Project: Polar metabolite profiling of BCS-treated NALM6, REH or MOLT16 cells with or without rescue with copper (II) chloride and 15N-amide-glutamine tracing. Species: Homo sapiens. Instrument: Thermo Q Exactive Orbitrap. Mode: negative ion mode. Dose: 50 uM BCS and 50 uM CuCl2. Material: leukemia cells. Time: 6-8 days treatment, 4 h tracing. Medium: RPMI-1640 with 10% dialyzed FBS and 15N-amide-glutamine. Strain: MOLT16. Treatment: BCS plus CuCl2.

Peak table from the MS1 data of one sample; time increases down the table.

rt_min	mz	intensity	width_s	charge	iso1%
7.92	189.053	9.5e5	34	-	-
7.92	505.066	7.1e5	16	1	18
7.92	424.055	4.3e5	20	-	-
7.92	213.983	4.3e5	80	-	-
7.92	98.025	4.0e5	41	-	-
7.92	407.064	3.8e5	16	-	-
7.92	275.980	3.3e5	3	-	-
7.92	460.093	3.3e5	17	-	-
7.92	132.032	2.9e5	56	-	-
7.92	303.975	2.9e5	4	-	-
7.92	426.071	2.8e5	8	-	-
7.92	273.977	2.8e5	4	-	-
7.92	225.042	2.1e5	21	-	-
7.92	216.033	1.9e5	19	-	-
7.92	602.005	1.7e5	7	-	-
7.92	588.989	1.7e5	4	-	-
7.93	409.044	1.3e6	21	1	14
7.93	331.049	8.7e5	21	-	-
7.93	408.060	8.0e5	16	1	14
7.94	382.064	1.4e6	21	-	-
7.94	381.079	1.4e6	21	1	19
7.94	151.998	7.5e5	26	-	-
7.94	389.054	6.6e5	19	-	-
7.94	364.053	5.6e5	21	-	-
7.94	130.024	5.3e5	18	-	-
7.94	504.083	5.2e5	15	1	32
7.94	192.041	4.8e5	29	-	-
7.94	357.095	4.0e5	16	-	-
7.94	409.026	3.6e5	16	-	-
7.94	364.070	3.1e5	11	1	37
7.94	183.042	2.7e5	53	-	-
7.94	407.048	2.4e5	32	-	-
7.94	170.011	2.0e5	37	-	-
7.94	100.986	1.6e5	7	-	-
7.94	182.047	1.6e5	13	-	-
7.94	433.044	1.6e5	16	-	-
7.94	421.044	1.5e5	16	-	-
7.94	422.075	1.4e5	16	-	-
7.96	616.087	3.8e5	18	-	-
7.96	377.073	3.4e5	15	-	-
